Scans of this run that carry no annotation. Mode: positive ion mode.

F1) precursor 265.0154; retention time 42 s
{"productMz": [122.0711, 144.0476, 190.9885, 200.9725, 218.9834, 241.9995],
 "int": [52, 13, 5, 6, 100, 5]}

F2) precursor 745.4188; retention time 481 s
{"productMz": [745.4191],
 "int": [100]}

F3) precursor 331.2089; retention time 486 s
{"productMz": [299.9017, 331.2090],
 "int": [1, 100]}

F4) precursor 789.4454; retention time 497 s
{"productMz": [789.4448],
 "int": [100]}

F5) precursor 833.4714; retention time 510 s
{"productMz": [162.0390, 833.4722],
 "int": [1, 100]}

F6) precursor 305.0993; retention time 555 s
{"productMz": [151.0394, 157.1020, 171.1171, 203.1058, 213.1271, 217.1204, 221.1162, 227.1418, 231.1365, 241.1214, 245.1155, 245.1535, 259.1313, 259.1696, 269.1530, 287.1281, 287.1636, 305.0966],
 "int": [9, 8, 8, 9, 9, 7, 9, 7, 7, 11, 11, 10, 17, 10, 8, 10, 18, 100]}

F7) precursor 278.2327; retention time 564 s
{"productMz": [91.0536, 119.0835, 232.1334, 233.1331, 260.1300, 260.1630, 263.1054],
 "int": [47, 36, 47, 100, 56, 35, 42]}

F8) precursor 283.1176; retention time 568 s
{"productMz": [89.0591, 123.0788, 195.1160, 205.1214, 209.1317, 211.1107, 223.1109, 223.1480, 227.1064, 227.1416, 237.0904, 237.1264, 237.1630, 241.1211, 255.1114, 255.1339, 265.1203, 265.1594],
 "int": [62, 69, 69, 44, 47, 48, 61, 73, 45, 50, 56, 77, 63, 76, 64, 100, 70, 61]}

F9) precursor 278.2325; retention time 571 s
{"productMz": [90.9997, 91.0537, 105.0694, 113.8573, 117.0692, 118.9164, 138.1688, 182.0145, 218.0834, 218.1171, 220.0750, 232.1329, 233.1322, 250.0883, 259.9546, 260.1292, 260.1651, 263.1401],
 "int": [37, 35, 38, 36, 37, 30, 35, 39, 33, 52, 31, 36, 100, 38, 47, 78, 56, 35]}

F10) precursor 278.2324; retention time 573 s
{"productMz": [117.0690, 232.1333, 233.1327, 260.1271, 260.1656],
 "int": [53, 59, 100, 55, 50]}

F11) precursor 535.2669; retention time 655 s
{"productMz": [122.0714, 149.0232, 167.0339, 193.0494, 195.1144, 207.0654, 253.1068, 255.0864, 279.1227, 323.1501, 463.2880, 491.3637],
 "int": [5, 27, 6, 100, 34, 7, 42, 32, 65, 5, 29, 8]}

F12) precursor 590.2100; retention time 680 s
{"productMz": [136.1120, 137.1154, 178.1226, 196.1332, 197.1366],
 "int": [78, 7, 6, 100, 11]}

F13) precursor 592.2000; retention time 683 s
{"productMz": [94.0647, 136.1121, 137.1153, 178.1224, 196.1333, 197.1367, 198.1389],
 "int": [3, 82, 8, 6, 100, 13, 6]}

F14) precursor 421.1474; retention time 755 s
{"productMz": [81.0693, 99.0066, 149.0233, 150.0904, 157.0484, 157.0998, 161.0952, 163.1103, 189.0547, 193.0495, 207.0652, 217.0859, 247.0950, 255.1191, 255.1557, 305.0636, 305.0970, 421.1427],
 "int": [4, 5, 100, 4, 5, 4, 4, 4, 17, 26, 38, 6, 4, 6, 11, 67, 10, 100]}

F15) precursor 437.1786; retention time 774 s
{"productMz": [149.0235, 171.0058, 205.0843, 230.9462, 232.0730, 233.0789, 249.1250, 269.1511, 280.1052, 297.1129, 310.1173, 311.1259, 312.1333, 312.9899, 321.0945, 376.0085, 391.0360, 437.1792],
 "int": [6, 7, 2, 3, 5, 3, 2, 2, 2, 2, 3, 3, 2, 7, 52, 2, 9, 100]}

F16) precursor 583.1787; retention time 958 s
{"productMz": [73.0755, 141.9504, 149.0236, 155.9942, 189.0533, 207.0659, 211.1085, 217.0850, 293.1368, 345.1296, 346.7317, 351.1780, 417.1462, 511.1564, 525.1807, 563.0135, 569.0596, 583.1756],
 "int": [6, 6, 36, 7, 10, 34, 6, 9, 20, 13, 6, 9, 7, 100, 31, 6, 6, 54]}

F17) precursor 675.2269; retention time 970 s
{"productMz": [69.0701, 129.0525, 149.0235, 193.0494, 207.0650, 227.0527, 281.1021, 341.0672, 359.0759, 363.1430, 377.1228, 385.0930, 429.1186, 461.1414, 471.1638, 473.1443, 559.2167, 675.2249],
 "int": [11, 16, 82, 46, 8, 100, 37, 11, 10, 12, 38, 17, 15, 39, 10, 8, 10, 19]}

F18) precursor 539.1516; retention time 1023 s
{"productMz": [149.0233, 171.0052, 195.0627, 235.0969, 257.0782, 281.0993, 282.1039, 305.0630, 367.1359, 368.1394, 373.1256, 453.1730, 539.1483],
 "int": [6, 8, 32, 4, 12, 100, 8, 4, 60, 8, 3, 22, 63]}

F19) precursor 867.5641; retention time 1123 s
{"productMz": [313.1976, 371.2413, 385.2205, 429.2834, 443.2616, 487.3220, 501.3057, 795.5433, 796.5452, 797.5530, 867.5647],
 "int": [4, 5, 6, 3, 5, 3, 3, 100, 47, 5, 86]}

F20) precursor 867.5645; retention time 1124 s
{"productMz": [371.2374, 385.2156, 389.2489, 429.2787, 443.2624, 501.3008, 795.5428, 796.5475, 867.5638],
 "int": [3, 6, 3, 3, 8, 3, 100, 47, 95]}

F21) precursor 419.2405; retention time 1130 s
{"productMz": [55.9566, 56.9376, 169.9688, 199.1358, 239.8171, 304.0002, 407.9947, 419.2411],
 "int": [4, 4, 6, 5, 5, 5, 9, 100]}

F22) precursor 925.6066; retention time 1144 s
{"productMz": [90.9222, 99.9032, 110.8510, 166.1980, 189.1909, 236.2027, 275.8884, 300.8081, 371.2396, 403.2293, 422.2116, 443.2588, 458.4525, 697.1591, 853.5856, 854.5841, 916.6329, 925.6075],
 "int": [4, 5, 4, 4, 4, 4, 6, 4, 8, 6, 4, 6, 4, 4, 100, 32, 6, 81]}

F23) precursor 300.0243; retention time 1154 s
{"productMz": [131.0730, 158.0965, 173.1200, 300.0247],
 "int": [4, 67, 100, 52]}

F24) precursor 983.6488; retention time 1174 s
{"productMz": [72.9405, 125.8729, 152.8425, 249.8398, 285.7188, 385.2214, 388.4586, 443.2610, 448.0870, 494.8904, 593.1818, 602.9683, 645.9827, 778.6766, 846.6174, 911.6266, 912.6349, 983.6502],
 "int": [6, 8, 7, 8, 6, 12, 6, 14, 6, 6, 6, 9, 7, 6, 6, 100, 40, 99]}

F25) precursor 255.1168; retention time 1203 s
{"productMz": [130.1591, 171.1165, 185.1315, 199.1106, 209.1320, 213.1271, 213.1630, 227.1437, 237.1278, 237.1638, 240.0954, 240.1145, 255.1171],
 "int": [1, 1, 1, 1, 1, 1, 1, 1, 1, 1, 1, 1, 100]}

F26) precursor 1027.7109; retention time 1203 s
{"productMz": [108.9504, 134.0064, 202.0088, 214.9919, 288.1572, 291.9268, 296.2526, 325.8315, 341.7293, 372.1827, 428.9625, 431.8322, 538.7316, 608.8675, 620.5916, 829.3406, 994.7760, 1027.7128],
 "int": [6, 5, 5, 5, 5, 6, 5, 6, 6, 6, 6, 5, 6, 7, 7, 6, 6, 100]}

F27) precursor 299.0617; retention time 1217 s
{"productMz": [87.9004, 105.0700, 110.1382, 122.0706, 123.1164, 147.1163, 159.1164, 169.1030, 187.1123, 197.1334, 201.9113, 211.1475, 253.1577, 253.1943, 269.7478, 281.1901, 285.0272, 287.9980],
 "int": [58, 45, 43, 45, 66, 82, 46, 77, 51, 70, 43, 90, 47, 48, 44, 100, 72, 63]}

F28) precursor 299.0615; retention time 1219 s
{"productMz": [122.0714, 143.0859, 153.8374, 161.0959, 162.1306, 173.0969, 185.1328, 197.1339, 215.1083, 239.1419, 239.1797, 243.1391, 257.1907, 271.1481, 281.1919, 284.1198, 284.1544, 285.0270],
 "int": [100, 36, 47, 33, 35, 34, 53, 53, 31, 51, 35, 37, 38, 47, 68, 67, 32, 45]}

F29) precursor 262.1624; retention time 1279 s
{"productMz": [71.0431, 140.8274, 164.9428, 181.2235, 228.9937, 262.1617],
 "int": [2, 2, 2, 2, 2, 100]}

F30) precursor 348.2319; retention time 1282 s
{"productMz": [68.9092, 90.1172, 92.9343, 117.8909, 120.0841, 146.8422, 174.9565, 293.1245, 312.8707, 332.1984, 333.0293, 348.2316],
 "int": [1, 1, 1, 1, 1, 1, 1, 1, 1, 2, 2, 100]}

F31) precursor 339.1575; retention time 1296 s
{"productMz": [83.0852, 142.9384, 160.9487, 339.1595],
 "int": [3, 100, 4, 18]}

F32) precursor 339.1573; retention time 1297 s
{"productMz": [83.0852, 142.9383, 160.9485, 339.1584],
 "int": [3, 100, 5, 17]}

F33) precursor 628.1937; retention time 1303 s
{"productMz": [144.1019, 162.1106, 236.1490, 400.3057, 418.3161, 428.3354, 446.3469],
 "int": [14, 6, 100, 16, 33, 24, 85]}

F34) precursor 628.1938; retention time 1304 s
{"productMz": [144.1021, 236.1492, 400.3051, 418.3161, 428.3369, 446.3471],
 "int": [17, 100, 12, 32, 26, 81]}

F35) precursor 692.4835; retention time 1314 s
{"productMz": [56.9040, 185.0236, 236.1481, 287.0681, 309.0357, 312.0373, 351.0787, 369.0865, 403.8214, 479.9189, 535.3687, 545.3168, 563.3259, 587.3682, 605.3734, 629.4158, 645.5511, 647.4224],
 "int": [8, 10, 8, 8, 10, 7, 14, 10, 8, 7, 21, 24, 8, 100, 20, 39, 7, 7]}

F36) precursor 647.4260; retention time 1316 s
{"productMz": [217.0067, 219.1199, 259.0529, 309.0317, 333.0709, 335.0852, 351.0802, 353.0957, 362.1779, 493.3209, 511.3369, 535.3739, 545.3207, 547.2947, 553.3840, 587.3672, 605.3751, 629.4128],
 "int": [9, 17, 12, 7, 3, 5, 6, 6, 3, 9, 5, 23, 46, 3, 4, 100, 9, 16]}

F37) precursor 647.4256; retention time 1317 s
{"productMz": [217.0079, 219.1198, 235.0178, 259.0552, 291.0241, 309.0347, 335.0881, 351.0836, 351.6901, 377.1339, 405.1006, 493.3268, 535.3719, 545.3205, 553.3856, 587.3663, 605.3775, 629.4109],
 "int": [13, 30, 5, 16, 9, 12, 6, 9, 4, 4, 7, 7, 24, 61, 8, 100, 8, 18]}

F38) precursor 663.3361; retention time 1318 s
{"productMz": [59.9624, 91.9643, 106.0848, 153.9842, 158.9875, 223.8279, 232.0573, 237.1175, 243.2587, 260.2297, 288.8427, 359.2844, 411.2687, 431.4578, 512.1360, 543.3829, 587.4932, 663.3347],
 "int": [4, 3, 3, 4, 4, 4, 4, 4, 3, 3, 4, 3, 16, 4, 4, 32, 4, 100]}

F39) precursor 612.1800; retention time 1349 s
{"productMz": [91.0573, 114.0731, 149.0443, 167.0555, 239.0947, 240.0957, 241.0914, 270.9742, 285.0096, 286.0097, 287.0088, 299.0622, 300.0612, 301.0590, 303.0212, 355.0699, 357.0676, 420.9921],
 "int": [100, 26, 23, 39, 54, 19, 28, 22, 51, 25, 43, 62, 24, 54, 23, 23, 42, 26]}

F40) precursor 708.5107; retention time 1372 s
{"productMz": [383.1398, 439.2024, 495.2649, 496.2689, 551.3277],
 "int": [6, 35, 100, 4, 20]}

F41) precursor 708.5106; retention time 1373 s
{"productMz": [236.1497, 316.2687, 330.7303, 383.1413, 439.2023, 495.2656, 551.3287],
 "int": [5, 3, 3, 6, 35, 100, 19]}

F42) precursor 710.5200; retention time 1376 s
{"productMz": [58.0870, 197.1314, 227.1993, 228.2017, 279.3224, 375.7693, 391.2592, 418.4030, 435.6952, 439.1958, 440.2071, 441.2093, 456.8944, 495.2596, 496.2683, 497.2704, 552.3268, 553.3297],
 "int": [6, 6, 6, 12, 6, 6, 6, 6, 6, 10, 43, 31, 6, 19, 88, 100, 16, 23]}

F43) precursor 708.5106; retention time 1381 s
{"productMz": [383.1410, 439.2024, 495.2651, 551.3279],
 "int": [6, 36, 100, 21]}

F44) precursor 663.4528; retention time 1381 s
{"productMz": [327.0789, 383.1403, 439.2029, 495.2654, 551.3274],
 "int": [5, 28, 72, 100, 7]}

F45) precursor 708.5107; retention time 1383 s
{"productMz": [236.1456, 383.1374, 439.2028, 495.2652, 551.3281],
 "int": [5, 6, 33, 100, 22]}

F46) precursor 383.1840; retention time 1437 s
{"productMz": [54.9098, 83.9581, 142.9386, 172.2169, 190.1466, 202.2227, 266.1418, 303.2258, 346.6525, 357.3199, 365.2038, 373.3792, 383.1840],
 "int": [3, 3, 81, 3, 3, 3, 3, 4, 4, 4, 3, 3, 100]}

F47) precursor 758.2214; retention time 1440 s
{"productMz": [60.9427, 61.0107, 91.0572, 149.0454, 167.0551, 221.0847, 225.0434, 227.0221, 239.0947, 281.0517, 285.0094, 299.0613, 344.9759, 346.9358, 355.0704, 359.0286, 411.1794, 422.0618],
 "int": [7, 7, 44, 20, 53, 10, 34, 9, 37, 12, 14, 100, 32, 7, 7, 71, 7, 7]}

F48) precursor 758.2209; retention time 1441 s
{"productMz": [62.0902, 91.0572, 149.0450, 167.0553, 225.0434, 239.0950, 281.0507, 285.0090, 299.0615, 342.9995, 344.9782, 359.0286, 367.9909, 415.0388, 440.0110, 550.3258, 691.2347, 743.1515],
 "int": [6, 52, 19, 49, 28, 35, 12, 10, 100, 10, 27, 64, 6, 7, 6, 6, 8, 6]}

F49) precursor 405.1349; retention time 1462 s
{"productMz": [115.9638, 128.0004, 130.9987, 133.9744, 139.9994, 142.9988, 145.0155, 155.0350, 155.9952, 156.9904, 158.0095, 159.0294, 161.0093, 173.0471, 211.0990, 213.9308, 231.9415, 241.1080],
 "int": [100, 12, 8, 92, 9, 9, 32, 11, 20, 12, 8, 7, 12, 17, 13, 18, 28, 9]}

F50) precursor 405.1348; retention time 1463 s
{"productMz": [115.9639, 128.0003, 130.9994, 133.9746, 139.9996, 142.9999, 145.0157, 155.0370, 155.9953, 156.9906, 159.0307, 161.0108, 163.0252, 173.0473, 211.0992, 213.9313, 231.9423, 241.1093],
 "int": [96, 8, 8, 100, 8, 12, 31, 11, 19, 14, 6, 10, 7, 13, 17, 22, 22, 9]}

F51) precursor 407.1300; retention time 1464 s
{"productMz": [103.0117, 115.9629, 117.9591, 132.9943, 133.9733, 135.9699, 141.9949, 144.9937, 147.0112, 157.0303, 157.9893, 158.9845, 163.0051, 175.0428, 213.0948, 215.9250, 233.9371, 243.1015],
 "int": [9, 13, 100, 11, 16, 99, 10, 9, 38, 16, 18, 16, 13, 19, 19, 20, 28, 11]}

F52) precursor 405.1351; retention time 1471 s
{"productMz": [115.9638, 128.0003, 130.9999, 133.9744, 139.9997, 142.9999, 145.0156, 155.0363, 155.9952, 156.9906, 157.0158, 161.0106, 168.0312, 173.0470, 211.0986, 213.9310, 231.9419, 241.1087],
 "int": [99, 13, 9, 100, 9, 13, 36, 13, 24, 15, 8, 12, 8, 16, 15, 24, 30, 8]}

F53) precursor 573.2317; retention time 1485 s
{"productMz": [198.9646, 228.9754, 270.9859, 271.9888, 288.9967, 345.0228, 573.2313],
 "int": [5, 1, 36, 2, 3, 7, 100]}

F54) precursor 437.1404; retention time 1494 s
{"productMz": [116.9719, 191.0364, 203.0367, 205.0523, 207.0315, 208.0405, 219.0680, 232.0762, 233.0835, 246.0915, 247.0991, 260.1068, 273.1163, 274.1228, 311.1515, 334.1675, 414.1240, 432.1349],
 "int": [15, 61, 16, 47, 41, 16, 18, 48, 100, 83, 32, 16, 20, 18, 24, 80, 34, 74]}

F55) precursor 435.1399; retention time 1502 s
{"productMz": [91.0537, 131.0847, 267.0826, 269.0989, 351.0720, 361.0737, 365.0705, 367.0656, 369.0809, 379.0845, 387.0912, 389.1074, 392.1000, 394.1133, 407.1185, 412.1238, 430.1345, 435.1422],
 "int": [5, 4, 6, 7, 8, 5, 5, 9, 26, 5, 6, 32, 6, 7, 100, 46, 26, 11]}

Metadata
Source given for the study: environmental samples
Mass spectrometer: Q Exactive
Preparation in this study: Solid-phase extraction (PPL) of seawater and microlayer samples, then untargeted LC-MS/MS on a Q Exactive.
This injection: material: dissolved organic matter; setting: seaspray mesocosm; extract: solid-phase extraction (PPL)
Project: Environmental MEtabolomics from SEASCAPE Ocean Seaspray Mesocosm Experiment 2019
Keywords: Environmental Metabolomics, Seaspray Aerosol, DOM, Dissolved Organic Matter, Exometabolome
